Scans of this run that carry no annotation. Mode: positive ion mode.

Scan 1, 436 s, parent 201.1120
{"productMz": [183.1190,169.0490,147.0686,129.0656,111.0844],
 "intensity": [100,5,8,96,29]}

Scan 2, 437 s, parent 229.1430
{"productMz": [211.1624,193.1340,147.1154,141.1521,129.1027,111.1346],
 "intensity": [100,11,41,4,35,7]}

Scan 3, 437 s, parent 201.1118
{"productMz": [183.1179,168.9932,147.0683,129.0712,111.0590,101.1020],
 "intensity": [100,4,7,96,27,4]}

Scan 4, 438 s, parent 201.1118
{"productMz": [183.0946,169.0299,147.0518,129.0563,111.1017,101.0987],
 "intensity": [100,5,6,93,29,5]}

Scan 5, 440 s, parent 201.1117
{"productMz": [183.1392,169.0220,147.0437,129.0739,111.0839,101.1014],
 "intensity": [100,5,9,100,28,5]}

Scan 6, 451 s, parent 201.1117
{"productMz": [183.1625,169.0539,147.0930,129.1024,111.1109],
 "intensity": [97,6,6,100,29]}

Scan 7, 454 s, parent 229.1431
{"productMz": [211.1372,193.1450,147.1051,141.1621,129.1034,111.1069],
 "intensity": [100,14,47,5,36,6]}

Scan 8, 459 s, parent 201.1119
{"productMz": [183.1444,168.9955,147.0792,129.1006,111.1042,101.1299],
 "intensity": [100,5,7,95,26,4]}

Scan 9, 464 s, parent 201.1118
{"productMz": [183.0838,169.0098,155.0882,147.1167,129.0721,111.0932],
 "intensity": [100,6,5,8,93,30]}

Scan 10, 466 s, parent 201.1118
{"productMz": [183.1084,169.0444,147.0600,129.0889,111.0947],
 "intensity": [100,6,7,93,30]}

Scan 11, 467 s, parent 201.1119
{"productMz": [183.1126,169.0267,147.0786,129.0923,111.1254],
 "intensity": [100,5,6,92,28]}

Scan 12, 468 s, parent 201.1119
{"productMz": [183.0691,169.0186,147.0583,129.0432,111.0571,101.0630],
 "intensity": [100,6,7,94,27,4]}

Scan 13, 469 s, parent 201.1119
{"productMz": [183.1044,169.0426,155.0528,147.0710,129.0906,111.1298],
 "intensity": [100,6,4,8,100,28]}

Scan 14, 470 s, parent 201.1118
{"productMz": [183.1189,169.0905,155.1036,147.0920,129.1002,111.1116],
 "intensity": [100,7,4,8,98,30]}

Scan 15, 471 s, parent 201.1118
{"productMz": [183.1094,169.0063,155.0555,147.0987,129.0739,111.0967],
 "intensity": [100,6,4,7,96,26]}

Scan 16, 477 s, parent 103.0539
{"productMz": [86.0650,85.0500,60.0704],
 "intensity": [7,100,8]}

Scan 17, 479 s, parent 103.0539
{"productMz": [85.0515,77.1093,71.0935],
 "intensity": [100,6,13]}

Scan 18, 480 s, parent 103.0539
{"productMz": [85.0345,84.0639,77.0791],
 "intensity": [100,17,6]}

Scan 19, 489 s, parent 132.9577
{"productMz": [115.0605,105.0798,101.0310,90.0414,88.9893,88.0123,87.0551],
 "intensity": [5,15,32,5,100,7,14]}

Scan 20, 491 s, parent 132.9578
{"productMz": [115.0696,101.0627,88.9848,88.0896,87.0816],
 "intensity": [5,29,100,7,18]}

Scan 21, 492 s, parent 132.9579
{"productMz": [115.1272,105.0886,101.0591,97.1277,90.0454,88.9889,88.0883,87.0973],
 "intensity": [6,11,29,4,5,100,7,17]}

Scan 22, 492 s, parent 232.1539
{"productMz": [189.1246,173.0821,85.0344],
 "intensity": [17,100,82]}

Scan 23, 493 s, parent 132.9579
{"productMz": [115.1094,105.0749,101.0455,97.1130,90.0949,88.9993,88.0960,87.0924],
 "intensity": [6,9,30,4,4,100,7,16]}

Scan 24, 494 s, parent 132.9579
{"productMz": [115.0658,105.0899,101.0115,97.0481,90.0110,88.9894,88.0429,87.0606,86.1042],
 "intensity": [5,11,32,4,5,100,6,17,11]}

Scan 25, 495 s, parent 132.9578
{"productMz": [115.1412,105.0893,101.0525,88.9973,88.0436,86.0974],
 "intensity": [6,13,31,100,7,12]}

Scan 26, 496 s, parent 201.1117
{"productMz": [183.0787,170.9840,168.9803,155.0267,147.0668,129.0730,111.0551],
 "intensity": [100,4,5,8,7,92,30]}

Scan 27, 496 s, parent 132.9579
{"productMz": [105.0725,101.0376,90.0235,88.9878,88.0681],
 "intensity": [12,31,5,100,8]}

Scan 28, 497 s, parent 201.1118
{"productMz": [183.1214,169.0740,155.0612,147.0832,129.0860,111.0949],
 "intensity": [100,5,9,8,90,28]}

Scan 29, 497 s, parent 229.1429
{"productMz": [211.1803,193.1690,147.0907,129.1020,111.0851],
 "intensity": [100,11,39,35,6]}

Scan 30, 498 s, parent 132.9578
{"productMz": [115.1459,105.1175,101.0549,88.9992,88.0869,87.0763],
 "intensity": [7,12,31,100,7,15]}

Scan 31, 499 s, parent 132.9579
{"productMz": [105.0799,101.0673,97.0622,90.0319,89.0197,88.0712,87.0916],
 "intensity": [11,33,4,5,100,7,15]}

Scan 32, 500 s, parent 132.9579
{"productMz": [115.1233,105.1153,101.0229,88.9871,88.0191,87.0666],
 "intensity": [7,13,28,100,5,18]}

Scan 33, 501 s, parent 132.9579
{"productMz": [115.0598,105.0726,101.0611,90.1176,88.9863,88.0432,87.0728],
 "intensity": [5,10,29,5,100,6,15]}

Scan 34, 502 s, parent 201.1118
{"productMz": [183.0826,170.9916,169.0634,157.0265,155.0785,147.0886,129.0787,111.1270,101.1356],
 "intensity": [100,5,7,4,11,8,98,29,4]}

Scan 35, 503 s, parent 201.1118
{"productMz": [183.1011,171.0036,169.0503,155.0424,147.0359,129.0575,111.0858],
 "intensity": [100,6,6,9,7,91,25]}

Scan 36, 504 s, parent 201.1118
{"productMz": [183.1170,171.0208,169.0226,155.0111,147.0954,129.0831,111.1099,101.0938],
 "intensity": [100,7,6,12,7,93,28,4]}

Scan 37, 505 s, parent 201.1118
{"productMz": [183.1081,170.9929,169.0472,155.0398,147.0289,129.0705,111.0989],
 "intensity": [100,7,5,10,8,87,28]}

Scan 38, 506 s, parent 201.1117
{"productMz": [183.0795,171.0056,169.0053,155.0482,147.0590,129.0331,111.0682,101.0861],
 "intensity": [100,6,6,12,7,87,28,5]}

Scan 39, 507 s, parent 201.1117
{"productMz": [183.1043,171.0050,169.0206,155.0378,147.0966,129.0731,111.0642],
 "intensity": [100,6,5,14,6,95,28]}

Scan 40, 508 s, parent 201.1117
{"productMz": [183.0913,170.9463,168.9960,155.0236,147.0505,129.0412,111.0901],
 "intensity": [100,9,5,15,7,96,28]}

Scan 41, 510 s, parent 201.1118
{"productMz": [183.0822,170.9839,169.0116,157.0365,155.0300,147.0490,129.0574,111.0696,101.0618],
 "intensity": [100,8,6,5,13,7,94,28,5]}

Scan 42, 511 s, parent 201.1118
{"productMz": [183.0958,170.9885,169.0587,157.0062,155.0218,147.0288,129.0565,111.0982],
 "intensity": [100,9,5,5,14,6,86,25]}

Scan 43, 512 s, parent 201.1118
{"productMz": [183.0915,170.9979,169.1031,157.0109,155.0521,147.0486,129.0720,111.0966],
 "intensity": [100,8,6,5,17,6,93,26]}

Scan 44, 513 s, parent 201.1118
{"productMz": [183.1408,173.0995,171.0164,169.0474,157.0329,155.0757,147.1703,129.0769,111.1196],
 "intensity": [100,4,7,5,5,12,7,88,26]}

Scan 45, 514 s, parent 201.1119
{"productMz": [183.0997,173.0784,170.9927,169.0032,157.0065,155.0451,147.0744,129.0706,111.0990],
 "intensity": [100,4,7,6,4,13,7,90,26]}

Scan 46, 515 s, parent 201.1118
{"productMz": [183.1268,173.1868,171.0710,169.0660,157.0483,155.0923,147.1295,129.1008,111.1377],
 "intensity": [100,4,7,7,6,13,6,92,26]}

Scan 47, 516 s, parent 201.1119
{"productMz": [183.1057,173.1436,170.9955,169.0942,157.0160,155.0393,147.0833,129.0468,111.0870,101.1117],
 "intensity": [100,4,7,6,5,11,7,89,28,4]}

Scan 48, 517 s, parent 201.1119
{"productMz": [183.1096,170.9736,169.0283,157.0037,155.0161,147.0490,129.0720,111.0833],
 "intensity": [100,7,6,5,11,7,89,26]}

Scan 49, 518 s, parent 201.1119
{"productMz": [183.1393,171.0453,169.0708,157.0728,155.0726,147.1335,129.0915,111.1137],
 "intensity": [100,6,6,6,11,6,95,27]}

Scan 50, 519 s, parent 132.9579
{"productMz": [105.0978,101.0066,89.9902,88.9696,88.0620,87.0350,86.1131],
 "intensity": [14,36,4,100,6,15,12]}

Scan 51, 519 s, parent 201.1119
{"productMz": [183.0743,171.0082,169.0760,155.0265,147.1636,129.0555,111.0980],
 "intensity": [100,4,6,9,6,90,29]}

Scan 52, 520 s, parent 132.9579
{"productMz": [115.0631,105.0635,101.0222,90.0506,88.9694,88.0147,87.0598],
 "intensity": [4,15,40,4,100,7,14]}

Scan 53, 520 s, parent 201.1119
{"productMz": [183.0824,170.9916,169.0192,156.9957,155.0562,147.0572,129.0610,111.0784,101.0983],
 "intensity": [100,6,6,4,9,5,87,28,5]}

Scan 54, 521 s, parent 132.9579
{"productMz": [115.0815,105.0674,101.0045,88.9864,88.0225,87.0500],
 "intensity": [5,12,38,100,6,15]}

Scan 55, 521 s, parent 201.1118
{"productMz": [183.1113,171.0540,169.0184,155.0913,147.1204,129.0787,111.1204],
 "intensity": [100,6,6,8,8,91,25]}

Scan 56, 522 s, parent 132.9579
{"productMz": [115.0366,105.0764,101.0275,90.0122,88.9917,88.0348,87.0569],
 "intensity": [5,13,36,4,100,6,15]}

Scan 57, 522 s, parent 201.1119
{"productMz": [183.0998,171.0526,169.0231,155.0210,147.0786,129.0669,111.0942],
 "intensity": [100,5,6,9,6,92,28]}

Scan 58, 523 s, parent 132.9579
{"productMz": [115.0847,105.0594,101.0153,88.9595,88.0364,87.0333,86.1230],
 "intensity": [5,11,37,100,6,13,12]}

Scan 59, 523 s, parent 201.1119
{"productMz": [183.1156,171.0393,169.0181,157.0570,155.0387,147.0711,129.0688,111.0627],
 "intensity": [100,5,7,4,8,7,97,29]}

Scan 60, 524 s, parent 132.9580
{"productMz": [115.0585,105.1272,101.0228,88.9885,88.0656,87.0842,86.0885],
 "intensity": [5,15,41,100,6,15,14]}

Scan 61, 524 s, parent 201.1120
{"productMz": [184.0524,183.0855,170.9896,169.0353,155.0424,147.1414,129.0602,111.0771,101.1053],
 "intensity": [6,100,4,8,7,7,90,26,4]}

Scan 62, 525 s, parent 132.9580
{"productMz": [105.1012,101.0027,89.9873,88.9488,88.0552,87.0498],
 "intensity": [14,40,4,100,6,15]}

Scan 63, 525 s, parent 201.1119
{"productMz": [184.0796,183.1102,171.0679,169.0471,155.0352,147.0469,129.0810,111.0764],
 "intensity": [15,100,4,7,7,8,94,28]}

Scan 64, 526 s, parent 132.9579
{"productMz": [105.1204,101.0340,88.9638,88.0414,87.0732],
 "intensity": [13,38,100,4,13]}

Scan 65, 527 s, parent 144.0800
{"productMz": [129.1180,127.1303,126.1455,125.1083,117.9445,117.1075,114.0330,112.1042,101.0559,100.0342,99.1247,81.0791],
 "intensity": [5,69,53,5,5,75,7,100,38,13,12,4]}

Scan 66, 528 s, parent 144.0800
{"productMz": [140.0203,127.1185,118.0665,116.0916,115.0335,104.1423,101.0337,99.0863,98.1284,85.1116,84.1159,57.9967],
 "intensity": [9,100,6,39,29,4,31,19,61,5,50,6]}

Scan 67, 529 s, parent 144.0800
{"productMz": [128.1324,127.0743,112.1367,109.0006,101.0791,99.0807,73.0763],
 "intensity": [8,72,100,4,24,18,14]}

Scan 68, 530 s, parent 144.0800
{"productMz": [127.0980,126.1321,118.1524,101.0603,70.0881],
 "intensity": [100,18,7,15,5]}

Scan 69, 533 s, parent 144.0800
{"productMz": [140.0290,127.1006,126.1501,117.1328,112.1439,109.0862,101.9532,99.1284,88.0910,84.9713,84.0780,70.0627],
 "intensity": [7,77,25,100,49,9,7,31,5,4,25,5]}

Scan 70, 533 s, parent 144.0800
{"productMz": [129.0334,128.1632,127.0294,117.1330,116.1368,113.0189,112.1482,110.9348,102.0065,99.0665,88.0875,85.0437],
 "intensity": [4,5,100,26,22,5,73,8,8,22,5,13]}

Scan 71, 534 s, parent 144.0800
{"productMz": [129.0108,127.1390,126.1597,121.1400,116.1455,112.1272,102.0756,101.0626,99.0673,98.1189],
 "intensity": [6,100,51,6,17,83,17,17,21,54]}

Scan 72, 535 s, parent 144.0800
{"productMz": [127.0553,117.0857,116.1150,115.1128,113.0025,112.1326,111.0599,102.1209,101.0617,100.1283,85.0629],
 "intensity": [100,20,47,5,9,78,10,11,21,5,13]}

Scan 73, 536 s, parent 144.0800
{"productMz": [127.0996,126.1201,117.1333,116.0662,113.0263,112.1129,111.1253,109.1488,102.1191,101.0861,99.1276,98.0870,84.0806,71.0223],
 "intensity": [100,41,13,23,6,86,11,6,9,26,26,57,37,4]}

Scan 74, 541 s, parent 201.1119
{"productMz": [183.0956,169.0404,155.0475,147.0700,129.0688,111.0914],
 "intensity": [100,6,5,6,84,26]}

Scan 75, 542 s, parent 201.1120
{"productMz": [183.0932,169.0668,155.0686,147.1569,129.0729,111.0961],
 "intensity": [100,7,6,6,87,25]}

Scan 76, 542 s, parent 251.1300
{"productMz": [233.0980,222.9911,218.9797,209.0774,207.0575,204.9540,191.0563],
 "intensity": [20,100,24,5,5,9,5]}

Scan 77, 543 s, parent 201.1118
{"productMz": [183.1087,173.1034,169.1424,155.1411,147.1769,129.0800,111.1164],
 "intensity": [100,6,8,5,8,85,26]}

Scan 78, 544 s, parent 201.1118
{"productMz": [183.0833,173.1096,168.9941,157.0810,155.0626,147.0049,129.0667,111.0673],
 "intensity": [100,5,7,4,5,9,88,25]}

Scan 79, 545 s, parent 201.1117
{"productMz": [186.2003,183.0963,173.1204,169.0168,155.1522,147.0511,129.0497,111.0985],
 "intensity": [4,100,6,5,4,7,85,27]}

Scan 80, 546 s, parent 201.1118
{"productMz": [186.1305,183.0616,173.0704,169.0088,157.1266,155.0378,147.0554,129.0869,111.1032],
 "intensity": [5,100,5,9,5,5,8,83,27]}

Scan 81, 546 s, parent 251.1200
{"productMz": [233.1937,223.0542,219.0131,209.0745,207.1593,205.1151,191.0630],
 "intensity": [14,100,21,5,6,9,6]}

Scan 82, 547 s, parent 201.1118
{"productMz": [183.0925,173.0713,169.0738,154.9899,147.0525,129.0539,111.0515],
 "intensity": [100,5,6,5,7,90,24]}

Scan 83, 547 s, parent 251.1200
{"productMz": [233.1991,223.0206,219.0465,209.0299,207.0234,205.0702,191.0163],
 "intensity": [15,100,18,4,5,7,5]}

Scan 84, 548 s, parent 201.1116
{"productMz": [186.1144,183.0692,173.1842,169.0583,155.1461,147.0438,129.0675,111.0607],
 "intensity": [5,100,6,6,5,7,85,25]}

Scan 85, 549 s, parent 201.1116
{"productMz": [183.1063,169.0821,155.1642,147.0930,129.0522,111.0883],
 "intensity": [100,6,5,6,84,25]}

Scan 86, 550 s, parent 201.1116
{"productMz": [183.1171,169.0252,155.0323,147.0918,129.0826,111.0885],
 "intensity": [100,7,6,6,90,25]}

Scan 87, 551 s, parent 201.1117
{"productMz": [183.1028,173.0477,169.0073,155.0487,147.0709,129.0681,111.0827],
 "intensity": [100,5,6,4,7,89,25]}

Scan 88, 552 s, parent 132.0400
{"productMz": [114.0029,105.1318,104.1041,100.0791,88.9899,88.0112,87.0825],
 "intensity": [8,7,13,11,100,15,6]}

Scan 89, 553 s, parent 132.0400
{"productMz": [114.0960,105.0597,104.0484,100.0808,90.1189,88.9777,88.0179,87.0975],
 "intensity": [7,7,11,11,4,100,12,7]}

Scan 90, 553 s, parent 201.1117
{"productMz": [183.0826,173.1206,169.1605,155.0430,147.0979,129.0823,111.0927],
 "intensity": [100,5,6,5,7,94,23]}

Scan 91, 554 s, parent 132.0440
{"productMz": [114.1443,105.1379,104.1226,100.0195,88.9827,88.0142,87.0745],
 "intensity": [7,7,9,10,100,13,5]}

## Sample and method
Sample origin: Homo sapiens
Mass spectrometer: LTQ Orbitrap Velos (Thermo Scientific)
Study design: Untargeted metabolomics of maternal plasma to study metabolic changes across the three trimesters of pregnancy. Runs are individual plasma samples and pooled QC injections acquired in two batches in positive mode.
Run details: material: maternal plasma
Project: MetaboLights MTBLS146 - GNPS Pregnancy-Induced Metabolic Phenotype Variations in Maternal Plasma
